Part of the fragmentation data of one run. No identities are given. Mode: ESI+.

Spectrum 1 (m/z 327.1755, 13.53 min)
- LARGE (33-100%): 327.178
- MEDIUM (8-33%): 215.854 / 217.847 / 261.852 / 243.842 / 228.855 / 192.839 / 238.842 / 210.850 / 230.830 / 325.160 / 263.848 / 158.939 / 256.219

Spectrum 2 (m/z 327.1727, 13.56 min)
- LARGE (33-100%): 327.174
- MEDIUM (8-33%): 210.848 / 215.852 / 233.859 / 217.854 / 192.840 / 243.843 / 240.837 / 325.157 / 202.831 / 220.832 / 230.828 / 251.863 / 212.846

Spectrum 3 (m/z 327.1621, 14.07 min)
- LARGE (33-100%): 327.161
- MEDIUM (8-33%): 215.846 / 158.930 / 233.854 / 325.146 / 243.832 / 210.837 / 230.816 / 192.829 / 261.838 / 238.831
- SMALL (0-8%): 235.845 / 236.843 / 263.839

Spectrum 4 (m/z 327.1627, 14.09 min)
- LARGE (33-100%): 327.163
- MEDIUM (8-33%): 325.146 / 235.848 / 233.852 / 215.847 / 210.841 / 261.845 / 217.842 / 158.929 / 243.837 / 222.825 / 220.825 / 192.832 / 228.847

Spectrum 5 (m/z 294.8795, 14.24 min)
- LARGE (33-100%): 117.936 / 115.941
- MEDIUM (8-33%): 119.931 / 211.906 / 133.948 / 229.911 / 247.913 / 210.105 / 139.983 / 213.900 / 231.908 / 237.104 / 195.925 / 100.931

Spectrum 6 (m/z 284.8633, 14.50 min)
- LARGE (33-100%): 192.840 / 210.848 / 228.855
- MEDIUM (8-33%): 232.829 / 233.860 / 238.839 / 115.945 / 230.831 / 217.847 / 215.852 / 212.843 / 117.938 / 235.856 / 240.836

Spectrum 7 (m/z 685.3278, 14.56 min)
- LARGE (33-100%): 685.327
- MEDIUM (8-33%): 683.314 / 337.136 / 226.932 / 665.409 / 315.139 / 543.263
- SMALL (0-8%): 580.617 / 181.926 / 373.117 / 323.035 / 358.086 / 305.973 / 311.887

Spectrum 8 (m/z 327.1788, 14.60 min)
- LARGE (33-100%): 327.178 / 233.861
- MEDIUM (8-33%): 243.847 / 215.855 / 192.842 / 230.829 / 238.844 / 240.838 / 202.837 / 100.939 / 210.852 / 220.833 / 261.856 / 115.945

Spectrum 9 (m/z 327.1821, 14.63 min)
- LARGE (33-100%): 327.183
- MEDIUM (8-33%): 243.849 / 215.858 / 233.865 / 325.169 / 222.826 / 261.859 / 235.863 / 117.941 / 192.846 / 244.847 / 217.854 / 210.859 / 223.843

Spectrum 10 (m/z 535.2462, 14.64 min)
- LARGE (33-100%): 535.246 / 415.743
- MEDIUM (8-33%): 489.736 / 408.740 / 158.938 / 290.758 / 363.741 / 308.764 / 453.718 / 179.041 / 533.271 / 451.251 / 262.808 / 318.749

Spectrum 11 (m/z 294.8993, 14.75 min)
- LARGE (33-100%): 115.948 / 117.944 / 119.940
- MEDIUM (8-33%): 116.955 / 158.943 / 133.957
- SMALL (0-8%): 135.951 / 211.917 / 293.160 / 229.930 / 120.951 / 100.944 / 115.871 / 119.146

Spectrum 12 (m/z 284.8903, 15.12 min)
- LARGE (33-100%): 192.859 / 215.874 / 115.956 / 220.856 / 210.869 / 233.883 / 235.879 / 230.848 / 228.878 / 238.863
- MEDIUM (8-33%): 204.846 / 117.949 / 133.968 / 253.887

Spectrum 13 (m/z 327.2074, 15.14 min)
- LARGE (33-100%): 327.207 / 325.188
- MEDIUM (8-33%): 233.881 / 215.875 / 235.877 / 158.953 / 210.868 / 261.882 / 238.869 / 174.977 / 228.881 / 225.867 / 216.874 / 222.846

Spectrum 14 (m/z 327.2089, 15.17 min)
- LARGE (33-100%): 327.209
- MEDIUM (8-33%): 233.883 / 243.868 / 245.859 / 220.855 / 251.897 / 325.193 / 215.877 / 235.879 / 230.863 / 115.958
- SMALL (0-8%): 228.884 / 192.867 / 261.883

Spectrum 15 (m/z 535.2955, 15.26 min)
- LARGE (33-100%): 535.296
- MEDIUM (8-33%): 158.955 / 336.789 / 453.766 / 343.214 / 301.196 / 132.977 / 363.769 / 319.780 / 408.767 / 318.778 / 299.193 / 162.042 / 533.376

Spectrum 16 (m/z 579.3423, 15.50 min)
- LARGE (33-100%): 579.342
- MEDIUM (8-33%): 343.215 / 577.313 / 344.233 / 293.177 / 210.978 / 327.227 / 183.093 / 349.230 / 164.930
- SMALL (0-8%): 326.338 / 435.204 / 373.222 / 361.135

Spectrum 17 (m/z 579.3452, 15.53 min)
- LARGE (33-100%): 579.346
- MEDIUM (8-33%): 577.341 / 576.390 / 373.226 / 315.133 / 215.119 / 372.853 / 345.985 / 158.956 / 327.241 / 383.055 / 268.090 / 245.044 / 139.035

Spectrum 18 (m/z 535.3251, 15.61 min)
- LARGE (33-100%): 535.327
- MEDIUM (8-33%): 318.793 / 426.811 / 229.061 / 323.195 / 336.799 / 453.801 / 318.839 / 314.985 / 195.214 / 166.966 / 233.078 / 472.840 / 108.111

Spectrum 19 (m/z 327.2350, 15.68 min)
- LARGE (33-100%): 327.235 / 235.900 / 220.879 / 325.220
- MEDIUM (8-33%): 115.966 / 233.904 / 230.873 / 215.893 / 228.901 / 243.889 / 238.881 / 192.878 / 231.872 / 202.871

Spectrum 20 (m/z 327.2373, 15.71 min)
- LARGE (33-100%): 327.237
- MEDIUM (8-33%): 233.904 / 158.966 / 245.881 / 228.901 / 192.879 / 235.901 / 238.879 / 325.221 / 234.907 / 222.868 / 215.894 / 217.889 / 220.874

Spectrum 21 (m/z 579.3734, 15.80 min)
- LARGE (33-100%): 579.372
- MEDIUM (8-33%): 325.288 / 214.133 / 399.079 / 116.090 / 416.788 / 505.155 / 319.194 / 251.214 / 327.238 / 118.971 / 353.248 / 241.085 / 270.948

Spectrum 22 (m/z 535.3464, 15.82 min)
- LARGE (33-100%): 535.347
- MEDIUM (8-33%): 453.818 / 318.800 / 301.223 / 379.806 / 336.811 / 381.820 / 153.848 / 302.953 / 232.103 / 234.922 / 465.345 / 287.129 / 319.808

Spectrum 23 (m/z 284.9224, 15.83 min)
- LARGE (33-100%): 192.881 / 210.894 / 233.910 / 230.885 / 115.969 / 215.898 / 212.889 / 228.904 / 220.880 / 117.962
- MEDIUM (8-33%): 174.869 / 217.895 / 253.914 / 243.903

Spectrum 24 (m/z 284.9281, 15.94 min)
- LARGE (33-100%): 210.894 / 230.889 / 215.900 / 220.883 / 192.885 / 115.970 / 238.893 / 228.904 / 233.911 / 243.897 / 283.226 / 235.908 / 217.896 / 222.877

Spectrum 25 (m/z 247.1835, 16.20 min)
- LARGE (33-100%): 124.095 / 148.097
- MEDIUM (8-33%): 165.124 / 107.068 / 125.099 / 149.101 / 189.127
- SMALL (0-8%): 206.155

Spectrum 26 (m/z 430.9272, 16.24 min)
- LARGE (33-100%): 158.969
- MEDIUM (8-33%): 226.956 / 184.899 / 90.978 / 308.969 / 183.968 / 294.962 / 359.185 / 296.874 / 186.050 / 201.101 / 269.198 / 252.064 / 366.257

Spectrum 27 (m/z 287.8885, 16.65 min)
- LARGE (33-100%): 172.861 / 190.871 / 208.882 / 226.894 / 157.895 / 174.899
- MEDIUM (8-33%): 180.885 / 156.889 / 156.867 / 162.876 / 189.876 / 200.868 / 143.879 / 144.865

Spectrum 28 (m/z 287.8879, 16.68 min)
- LARGE (33-100%): 190.871 / 208.883 / 172.861 / 226.893 / 200.866 / 128.871
- MEDIUM (8-33%): 174.900 / 180.888 / 144.865 / 179.879 / 162.874 / 208.915 / 170.868 / 192.908

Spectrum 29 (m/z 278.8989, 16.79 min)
- LARGE (33-100%): 149.022
- MEDIUM (8-33%): 234.126 / 195.908 / 190.948 / 200.141 / 212.864 / 192.892 / 184.861 / 193.969 / 199.040 / 233.944 / 127.860 / 157.895 / 177.994

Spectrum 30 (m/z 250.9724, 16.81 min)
- LARGE (33-100%): 115.959 / 133.968
- MEDIUM (8-33%): 113.963 / 116.961 / 226.908 / 180.918 / 156.889 / 117.956
- SMALL (0-8%): 131.081 / 177.077 / 142.875 / 167.918 / 152.030 / 224.087

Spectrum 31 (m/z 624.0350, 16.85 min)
- LARGE (33-100%): 622.029
- MEDIUM (8-33%): 540.005
- SMALL (0-8%): 477.988 / 393.970 / 558.016

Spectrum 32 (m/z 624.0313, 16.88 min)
- LARGE (33-100%): 622.029
- MEDIUM (8-33%): 540.005
- SMALL (0-8%): 477.988 / 393.969 / 475.995

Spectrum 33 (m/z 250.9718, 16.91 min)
- LARGE (33-100%): 115.960
- MEDIUM (8-33%): 133.970 / 113.964 / 114.959 / 117.997 / 170.957 / 222.839 / 225.864 / 80.036 / 169.906 / 126.962 / 160.911 / 108.957 / 199.168

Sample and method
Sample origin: Homo sapiens
Instrument: maXis
Preparation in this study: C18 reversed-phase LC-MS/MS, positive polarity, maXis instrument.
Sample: material: stool; method: C18 LC-MS/MS, positive mode, maXis; clinical group: inflammatory bowel disease
Project: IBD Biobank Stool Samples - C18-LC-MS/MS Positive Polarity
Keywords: Human, IBD, Stool
